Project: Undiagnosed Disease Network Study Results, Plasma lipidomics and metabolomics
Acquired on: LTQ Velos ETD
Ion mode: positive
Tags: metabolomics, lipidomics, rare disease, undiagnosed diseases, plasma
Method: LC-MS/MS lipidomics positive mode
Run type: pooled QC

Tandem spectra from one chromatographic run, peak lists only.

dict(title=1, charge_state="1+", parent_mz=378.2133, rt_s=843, MZ=[97.1359, 99.1016, 101.0392, 113.1336, 123.0341, 140.9807, 157.0891, 248.1093, 315.1406, 318.2718, 343.3020, 359.3850, 360.1733, 361.2240], abundance=[58, 54, 36, 48, 25, 46, 46, 22, 18, 34, 22, 27, 100, 95])

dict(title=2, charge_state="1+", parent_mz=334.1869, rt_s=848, MZ=[99.0728, 101.0567, 113.0927, 115.1001, 131.0704, 149.1642, 157.0252, 169.1725, 171.0748, 215.1106, 274.2350, 299.1706, 316.1700, 317.1459], abundance=[17, 22, 20, 15, 11, 12, 19, 18, 22, 21, 13, 14, 61, 100])

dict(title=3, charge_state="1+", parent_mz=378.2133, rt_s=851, MZ=[97.0501, 99.0303, 111.1024, 113.1012, 114.1433, 115.1357, 123.1635, 141.1313, 157.0981, 248.1251, 318.1978, 343.2661, 360.2961, 361.2792], abundance=[28, 33, 17, 19, 90, 48, 22, 24, 37, 32, 25, 23, 92, 100])

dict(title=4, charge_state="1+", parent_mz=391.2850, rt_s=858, MZ=[99.0733, 113.0896, 114.1387, 148.9978, 149.9852, 157.1091, 167.0585, 168.0499, 262.1235, 279.1440, 280.1265, 357.2368, 374.3326, 375.1873], abundance=[12, 48, 14, 100, 45, 10, 18, 9, 19, 50, 98, 17, 33, 47])

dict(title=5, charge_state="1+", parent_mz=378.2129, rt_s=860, MZ=[95.1268, 99.0752, 109.1268, 113.0663, 114.0585, 115.1137, 141.0957, 157.0681, 231.1759, 248.2289, 318.2878, 343.2472, 360.2867, 361.2022], abundance=[14, 43, 15, 21, 63, 29, 15, 44, 12, 32, 27, 26, 100, 90])

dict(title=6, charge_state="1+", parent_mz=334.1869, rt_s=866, MZ=[97.0473, 109.1443, 113.1110, 115.1495, 123.1302, 157.1995, 169.1360, 171.1465, 215.2028, 274.2334, 299.2549, 306.3121, 316.2355, 317.1575], abundance=[44, 17, 27, 26, 15, 23, 27, 14, 23, 18, 18, 15, 58, 100])

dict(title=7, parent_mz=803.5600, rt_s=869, MZ=[100.0121, 123.0413, 129.0744, 130.0387, 152.8522, 184.0738, 185.0755, 204.1458, 219.1750, 220.1784, 221.1813, 291.1564, 413.2678, 572.1198], abundance=[1, 2, 2, 1, 1, 22, 2, 2, 100, 77, 19, 1, 3, 1])

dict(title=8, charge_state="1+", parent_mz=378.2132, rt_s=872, MZ=[97.0107, 99.0580, 101.1367, 111.1217, 115.0956, 139.1523, 141.1421, 157.0770, 248.1635, 318.0466, 342.4084, 343.3131, 360.3056, 361.2021], abundance=[42, 48, 22, 26, 35, 13, 12, 42, 34, 33, 14, 28, 100, 84])

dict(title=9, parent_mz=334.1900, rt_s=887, MZ=[97.1195, 99.0399, 111.1519, 113.1360, 115.1465, 149.1028, 157.1844, 167.1145, 169.1669, 171.0910, 215.0795, 274.2318, 316.2180, 317.1619], abundance=[27, 12, 17, 13, 24, 15, 18, 11, 21, 22, 18, 15, 51, 100])

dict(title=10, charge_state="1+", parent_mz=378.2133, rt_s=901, MZ=[97.0747, 99.0508, 111.1499, 113.0336, 115.1497, 123.0719, 141.1645, 157.0658, 248.2358, 318.1647, 343.2339, 359.2943, 360.3451, 361.2355], abundance=[23, 46, 21, 29, 37, 26, 28, 40, 34, 31, 22, 21, 100, 86])

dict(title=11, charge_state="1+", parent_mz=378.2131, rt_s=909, MZ=[97.1093, 99.1387, 101.0986, 113.0135, 123.1624, 141.0950, 157.1211, 195.1931, 248.1978, 290.2620, 318.1922, 343.2093, 360.1505, 361.2003], abundance=[28, 44, 13, 25, 27, 22, 29, 15, 23, 11, 22, 18, 100, 92])

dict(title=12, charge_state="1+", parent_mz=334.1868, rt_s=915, MZ=[97.1227, 101.0513, 113.0972, 115.0723, 123.1211, 149.1577, 155.1078, 157.0601, 167.1589, 169.0835, 215.2759, 299.1073, 316.2257, 317.2548], abundance=[29, 29, 26, 39, 16, 22, 17, 18, 21, 27, 31, 33, 51, 100])

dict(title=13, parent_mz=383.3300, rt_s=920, MZ=[123.0714, 157.0827, 165.1686, 213.1975, 239.1548, 247.2628, 251.1415, 253.1233, 295.2431, 323.1701, 325.1740, 337.3439, 347.1672, 365.2547], abundance=[11, 9, 8, 7, 8, 9, 7, 25, 24, 25, 10, 10, 9, 100])

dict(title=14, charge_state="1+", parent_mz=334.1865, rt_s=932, MZ=[97.0546, 99.0851, 109.0351, 111.1472, 113.1085, 131.1411, 169.1693, 171.1960, 215.1747, 248.8361, 273.7505, 299.2494, 316.1559, 317.1656], abundance=[28, 28, 19, 13, 13, 9, 20, 22, 13, 10, 10, 17, 63, 100])

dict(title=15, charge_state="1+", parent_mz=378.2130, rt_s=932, MZ=[97.1102, 99.0288, 101.1022, 111.0427, 113.0367, 115.0409, 123.1213, 157.0664, 248.1945, 318.1524, 343.1226, 360.2933, 361.1959, 369.4444], abundance=[28, 51, 23, 20, 35, 44, 27, 42, 26, 32, 33, 100, 94, 56])

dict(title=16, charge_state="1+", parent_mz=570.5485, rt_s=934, MZ=[121.1395, 135.0737, 137.1160, 149.1210, 225.1914, 254.2542, 271.2293, 272.2662, 311.3557, 328.3169, 496.5877, 535.3680, 552.5508, 553.4218], abundance=[4, 7, 5, 5, 49, 20, 9, 100, 6, 15, 15, 4, 6, 38])

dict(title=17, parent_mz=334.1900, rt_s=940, MZ=[99.1163, 101.0689, 113.1128, 115.0209, 149.0931, 157.0561, 167.1197, 169.1977, 171.0588, 215.1860, 274.2594, 299.2128, 316.2383, 317.1533], abundance=[24, 28, 14, 19, 15, 20, 17, 15, 26, 35, 13, 13, 74, 100])

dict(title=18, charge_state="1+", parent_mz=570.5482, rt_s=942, MZ=[121.0841, 123.1078, 135.0973, 137.0976, 149.1474, 151.1539, 207.2446, 225.2259, 272.3319, 311.3080, 328.3634, 514.3890, 553.4512], abundance=[4, 4, 7, 4, 5, 3, 3, 44, 100, 3, 15, 7, 22])

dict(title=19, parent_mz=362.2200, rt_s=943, MZ=[99.0661, 101.1395, 113.1120, 115.1153, 132.1319, 157.1226, 243.1777, 285.2044, 299.2374, 302.2457, 317.2286, 327.1215, 344.2506, 345.1753], abundance=[18, 16, 9, 9, 8, 13, 6, 7, 8, 11, 6, 15, 37, 100])

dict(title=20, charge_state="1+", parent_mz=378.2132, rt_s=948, MZ=[97.0366, 99.0176, 101.0980, 113.1029, 115.0705, 123.0215, 141.0249, 157.0204, 248.1187, 318.3245, 343.1716, 360.3596, 361.2174, 369.2400], abundance=[32, 49, 21, 25, 23, 20, 24, 46, 18, 23, 26, 100, 82, 11])

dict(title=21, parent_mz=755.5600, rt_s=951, MZ=[95.0857, 109.1012, 125.0002, 184.0739, 185.0777, 225.2220, 272.2975, 299.2594, 346.3345, 359.3297, 514.4612, 570.5488, 638.4531, 697.5270], abundance=[1, 1, 1, 90, 11, 4, 4, 2, 2, 3, 1, 100, 3, 2])

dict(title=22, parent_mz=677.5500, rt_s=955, MZ=[125.0002, 184.0740, 185.0775, 186.0783], abundance=[2, 100, 28, 12])

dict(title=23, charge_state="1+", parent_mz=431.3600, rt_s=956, MZ=[163.1123, 165.0915, 166.0948, 167.0708, 167.0972, 177.0916, 191.1072, 192.1109, 205.1229, 206.1266, 219.1388, 311.2954, 312.2992, 402.3453], abundance=[10, 100, 65, 51, 11, 11, 12, 11, 14, 12, 9, 20, 9, 13])

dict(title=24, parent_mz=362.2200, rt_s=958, MZ=[97.0938, 99.0047, 101.0907, 111.0960, 113.1356, 115.0459, 157.0952, 243.2206, 287.1584, 302.1640, 327.2252, 344.2512, 345.1987, 362.2245], abundance=[10, 14, 10, 7, 19, 7, 12, 10, 6, 8, 13, 24, 100, 45])

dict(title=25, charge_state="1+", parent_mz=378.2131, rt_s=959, MZ=[97.1250, 99.0258, 111.1240, 113.1142, 115.0577, 123.1516, 141.0701, 157.0931, 248.1732, 318.2175, 343.2039, 359.4014, 360.2577, 361.2052], abundance=[26, 43, 25, 24, 30, 15, 23, 34, 35, 28, 25, 23, 100, 79])

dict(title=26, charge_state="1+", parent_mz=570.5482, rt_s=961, MZ=[121.0696, 123.0970, 135.0500, 137.1421, 149.1488, 207.1701, 225.1998, 254.2730, 272.3053, 328.3283, 496.5237, 553.4374], abundance=[4, 4, 8, 4, 5, 4, 47, 20, 100, 16, 13, 7])

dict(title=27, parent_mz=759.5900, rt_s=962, MZ=[281.0747, 282.0896, 503.2462, 504.2719, 505.3279, 513.2548, 618.6790, 629.4277, 671.5199, 699.6588, 700.6300, 701.5406, 741.7255, 742.5750], abundance=[48, 32, 30, 71, 23, 24, 28, 56, 23, 90, 68, 45, 100, 33])

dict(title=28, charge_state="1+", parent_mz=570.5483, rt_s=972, MZ=[123.0958, 135.1616, 149.1053, 215.1684, 225.2217, 254.2925, 271.2831, 272.3008, 328.3035, 371.3319, 496.4972, 535.3394, 552.4507, 553.4307], abundance=[6, 9, 5, 5, 49, 21, 10, 100, 17, 6, 15, 5, 16, 66])

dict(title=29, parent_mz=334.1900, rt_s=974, MZ=[97.0358, 99.1022, 101.0860, 111.1052, 113.1145, 115.0485, 149.0888, 157.0903, 169.1210, 171.1326, 215.0968, 299.2672, 316.2118, 317.1834], abundance=[30, 16, 20, 14, 18, 29, 14, 26, 27, 26, 45, 23, 69, 100])

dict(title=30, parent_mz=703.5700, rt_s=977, MZ=[184.0856, 185.0444, 186.0430, 684.6146, 685.6192], abundance=[100, 20, 4, 12, 5])

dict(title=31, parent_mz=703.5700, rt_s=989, MZ=[184.0618, 185.0604, 186.0600, 483.3893, 645.4050, 671.4497, 684.6899, 685.6258, 686.6655, 703.5728], abundance=[100, 26, 8, 2, 3, 4, 6, 13, 2, 6])

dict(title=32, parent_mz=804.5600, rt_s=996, MZ=[184.0103, 476.3658, 494.3961, 550.3081, 620.5739, 621.4839, 743.6064, 744.4785, 745.5560, 785.5425, 786.6143, 787.5799, 804.5701], abundance=[100, 1, 1, 2, 2, 1, 1, 13, 5, 2, 2, 5, 7])

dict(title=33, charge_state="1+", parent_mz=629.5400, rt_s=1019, MZ=[171.0772, 203.1813, 204.2119, 269.2412, 270.2201, 288.2335, 341.3297, 342.2872, 343.2565, 344.2972, 395.2383, 396.3736, 611.4927, 612.4859], abundance=[1, 4, 3, 7, 7, 1, 84, 100, 21, 3, 1, 2, 2, 1])

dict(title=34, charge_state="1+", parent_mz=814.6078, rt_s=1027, MZ=[95.0835, 123.9285, 146.9823, 153.8454, 184.0738, 231.8002, 297.2912, 427.2233, 492.0091, 513.2394, 609.4892, 631.4711, 755.4651, 814.6012], abundance=[2, 1, 35, 2, 35, 2, 1, 2, 1, 4, 21, 100, 16, 5])

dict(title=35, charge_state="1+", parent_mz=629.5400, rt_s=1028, MZ=[171.1647, 203.1999, 204.2099, 269.2919, 270.2886, 271.2604, 287.2969, 288.2498, 342.3624, 343.3319, 344.2807, 395.3849, 396.3473, 611.5885], abundance=[1, 4, 2, 6, 6, 1, 1, 1, 100, 27, 3, 1, 2, 1])

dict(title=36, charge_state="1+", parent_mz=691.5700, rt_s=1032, MZ=[125.0004, 184.0740, 185.0776, 186.0786, 567.4915, 571.5517, 593.5360], abundance=[3, 100, 29, 12, 2, 3, 2])

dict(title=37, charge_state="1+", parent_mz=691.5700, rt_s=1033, MZ=[184.0158, 185.0329, 186.0529, 566.5114, 567.5008, 570.5375, 571.6953, 592.5741, 593.5685, 672.5746, 673.6222], abundance=[100, 28, 10, 3, 3, 1, 2, 11, 14, 8, 12])

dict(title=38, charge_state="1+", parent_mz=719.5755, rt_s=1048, MZ=[184.0513, 595.5588, 701.6724], abundance=[100, 18, 19])

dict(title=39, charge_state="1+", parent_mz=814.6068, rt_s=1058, MZ=[125.0000, 184.0739, 319.1908, 345.1628, 388.3070, 443.2566, 502.3310, 503.3335, 504.3440, 505.3476, 524.3134, 526.3305, 599.5087, 814.5980], abundance=[7, 100, 5, 5, 5, 9, 81, 31, 10, 6, 14, 7, 5, 16])

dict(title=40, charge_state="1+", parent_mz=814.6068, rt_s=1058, MZ=[502.4217, 503.4617, 504.4000, 544.5016, 672.7731, 673.7821, 674.6899, 754.6600, 755.6693, 756.6609, 782.7142, 784.4454, 796.6893, 797.7825], abundance=[12, 4, 2, 3, 4, 24, 9, 3, 7, 100, 2, 2, 2, 2])

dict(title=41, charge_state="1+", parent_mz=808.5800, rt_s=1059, MZ=[184.0091, 184.9995, 186.0423, 622.5515, 623.5325, 624.4937, 747.5235, 748.5112, 749.4805], abundance=[100, 16, 1, 2, 2, 6, 11, 63, 10])

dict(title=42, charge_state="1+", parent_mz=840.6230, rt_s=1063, MZ=[476.3390, 502.5195, 629.6449, 655.5428, 657.5396, 780.8444, 781.5474, 782.6566, 804.5933, 805.5807, 808.6784, 822.7076, 823.5644, 840.6318], abundance=[6, 10, 6, 10, 10, 25, 84, 100, 14, 6, 25, 16, 11, 66])

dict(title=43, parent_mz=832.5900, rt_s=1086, MZ=[184.0276, 355.1481, 647.7266, 648.6064, 649.6537, 714.5466, 771.7942, 772.6201, 773.5901, 814.8085, 815.7313], abundance=[100, 2, 1, 7, 6, 1, 8, 49, 44, 2, 3])

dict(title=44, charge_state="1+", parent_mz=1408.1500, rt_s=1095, MZ=[98.9843, 104.1072, 125.0003, 184.0739, 185.0775, 186.0782], abundance=[4, 2, 11, 100, 11, 2])

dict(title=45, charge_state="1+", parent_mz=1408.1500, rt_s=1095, MZ=[367.2079, 685.7053, 686.7108, 703.8447, 704.6636, 705.5513, 706.5747, 717.7161, 718.7233, 807.8201, 886.8735, 887.7594, 888.6698, 889.6707], abundance=[1, 3, 3, 94, 100, 24, 5, 4, 4, 1, 59, 76, 21, 5])

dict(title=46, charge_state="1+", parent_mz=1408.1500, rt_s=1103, MZ=[367.0813, 685.6052, 686.6362, 703.6710, 704.6172, 705.6152, 717.6170, 718.6122, 789.8408, 807.7946, 886.6815, 887.6967, 888.6775], abundance=[2, 2, 3, 94, 100, 17, 4, 4, 1, 1, 64, 92, 17])

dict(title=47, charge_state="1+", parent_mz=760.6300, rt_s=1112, MZ=[125.0002, 146.9824, 184.0740, 185.0776, 186.0784, 537.5720, 555.5830, 577.5649, 578.5690, 701.5581, 702.5647, 760.6331], abundance=[1, 10, 49, 11, 4, 3, 2, 100, 5, 50, 3, 4])

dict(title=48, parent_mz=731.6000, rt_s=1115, MZ=[125.0001, 184.0738, 185.0775, 186.0780], abundance=[1, 100, 25, 11])

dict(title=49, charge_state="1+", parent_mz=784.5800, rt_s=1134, MZ=[184.0383, 185.0277, 186.0975, 599.6603, 600.5777, 723.6408, 724.5539, 725.6541], abundance=[100, 16, 4, 1, 1, 2, 18, 4])

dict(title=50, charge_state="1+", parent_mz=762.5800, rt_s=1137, MZ=[125.0001, 127.0046, 184.0739, 185.0776, 186.0783, 187.0818, 188.0828], abundance=[5, 1, 100, 42, 46, 11, 1])

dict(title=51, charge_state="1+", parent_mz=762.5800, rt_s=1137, MZ=[184.0292, 185.0276, 186.0574, 187.0138, 188.1781, 498.4208, 499.3720], abundance=[100, 50, 51, 10, 1, 1, 2])

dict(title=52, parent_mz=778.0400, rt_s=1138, MZ=[478.3429, 479.3411, 490.7500, 502.3130, 503.4604, 521.5974, 522.7580, 575.3788, 576.4541, 637.5988, 649.5832, 650.5938, 748.2299, 751.3512], abundance=[37, 5, 5, 32, 5, 4, 2, 8, 4, 8, 100, 15, 5, 1])

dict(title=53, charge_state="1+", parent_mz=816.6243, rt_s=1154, MZ=[184.0795, 502.4365, 503.4576, 504.4109, 505.3961, 506.4464, 526.3644, 527.3467, 550.4901, 663.9086, 674.8909, 675.6713, 757.6360, 758.7252], abundance=[100, 14, 10, 20, 11, 5, 5, 5, 13, 7, 55, 45, 16, 21])

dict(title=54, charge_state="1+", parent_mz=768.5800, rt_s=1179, MZ=[184.0807, 185.0432, 186.0583, 480.3713, 481.4874, 526.3776, 527.3823, 528.4272, 709.5825], abundance=[100, 18, 3, 1, 2, 4, 8, 2, 2])

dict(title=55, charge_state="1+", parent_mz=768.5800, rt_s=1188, MZ=[184.0901, 185.0392, 186.0678, 264.3181, 481.4343, 526.3893, 527.3174, 528.3633, 585.4854, 587.6938, 588.7094, 627.5690, 708.5979, 709.4827], abundance=[100, 17, 4, 1, 2, 3, 7, 2, 2, 3, 1, 2, 1, 10])

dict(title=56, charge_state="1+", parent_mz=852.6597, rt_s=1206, MZ=[184.1315, 279.2073, 490.3856, 551.7301, 735.6363, 792.6527, 793.5695, 794.6624, 817.7349, 832.6985, 833.7296, 834.8828, 835.6819, 852.6479], abundance=[7, 8, 12, 6, 46, 19, 100, 43, 14, 14, 6, 12, 6, 51])

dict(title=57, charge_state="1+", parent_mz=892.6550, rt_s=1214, MZ=[490.4978, 550.6581, 554.5953, 611.6577, 636.4128, 760.7678, 761.6734, 804.4885, 832.6559, 833.6863, 834.6913, 835.4396, 856.9064, 874.8315], abundance=[3, 2, 1, 1, 1, 18, 90, 1, 2, 7, 100, 1, 1, 4])

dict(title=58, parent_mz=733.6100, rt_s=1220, MZ=[125.0001, 184.0738, 185.0774, 186.0780], abundance=[2, 100, 27, 10])

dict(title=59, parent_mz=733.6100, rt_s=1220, MZ=[184.0556, 185.0635, 186.0540, 609.7764, 715.6716], abundance=[100, 30, 12, 1, 19])

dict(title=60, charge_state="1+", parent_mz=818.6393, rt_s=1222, MZ=[184.1399, 478.4473, 504.4966, 635.6169, 676.7148, 690.4587, 758.6328, 759.5928, 760.7141, 775.3262, 788.9393, 801.6816, 818.6327], abundance=[13, 2, 1, 2, 7, 3, 3, 28, 100, 1, 1, 3, 4])
